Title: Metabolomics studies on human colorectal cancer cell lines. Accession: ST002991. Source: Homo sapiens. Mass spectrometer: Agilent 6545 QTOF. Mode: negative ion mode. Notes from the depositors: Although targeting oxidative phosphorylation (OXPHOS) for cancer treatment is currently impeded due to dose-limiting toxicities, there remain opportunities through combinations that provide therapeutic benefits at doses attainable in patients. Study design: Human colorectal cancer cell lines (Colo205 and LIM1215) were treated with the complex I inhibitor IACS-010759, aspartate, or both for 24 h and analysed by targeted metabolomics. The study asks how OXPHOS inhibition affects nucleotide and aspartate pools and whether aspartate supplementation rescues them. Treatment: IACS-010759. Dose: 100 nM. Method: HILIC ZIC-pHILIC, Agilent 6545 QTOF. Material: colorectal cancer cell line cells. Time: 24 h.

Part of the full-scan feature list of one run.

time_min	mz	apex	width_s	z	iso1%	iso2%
4.14	247.454	4.3e3	6	-	-	-
4.14	225.169	4.3e3	26	-	-	-
4.14	688.519	2.7e3	7	-	-	-
4.14	702.527	2.2e3	9	-	-	-
4.15	329.194	3.7e3	21	-	-	-
4.15	462.323	2.4e3	7	-	-	-
4.17	285.206	3.9e3	27	-	-	-
4.17	250.977	3.2e3	23	-	-	-
4.18	436.283	6.3e3	34	-	-	-
4.18	560.900	5.6e3	18	-	-	-
4.18	394.998	4.8e3	44	-	-	-
4.18	273.189	2.7e3	7	-	-	-
4.18	335.179	2.2e3	5	-	-	-
4.19	544.991	4.2e3	14	-	-	-
4.19	337.200	3.1e3	21	-	-	-
4.19	111.001	2.8e3	30	-	-	-
4.19	238.145	2.3e3	6	-	-	-
4.19	365.161	2.1e3	18	-	-	-
4.20	295.002	2.9e3	14	-	-	-
4.21	331.176	4.3e3	32	-	-	-
4.21	201.113	3.3e3	37	-	-	-
4.21	99.045	2.6e3	49	-	-	-
4.21	262.988	2.1e3	14	-	-	-
4.21	431.228	2.1e3	5	-	-	-
4.22	197.082	4.1e3	26	-	-	-
4.22	450.263	3.7e3	34	-	-	-
4.22	904.551	2.2e3	29	-	-	-
4.23	765.515	4.6e3	5	-	-	-
4.23	326.031	2.5e3	35	-	-	-
4.23	437.278	2.3e3	4	-	-	-
4.23	316.210	2.3e3	17	-	-	-
4.23	554.336	2.2e3	17	-	-	-
4.26	288.181	4.7e3	26	-	-	-
4.26	257.159	3.2e3	9	-	-	-
4.26	745.586	2.8e3	5	-	-	-
4.26	329.116	2.5e3	26	-	-	-
4.27	444.972	9.6e3	169	-	-	-
4.27	452.278	5.7e3	38	-	-	-
4.27	414.285	3.6e3	15	-	-	-
4.27	359.197	3.4e3	16	-	-	-
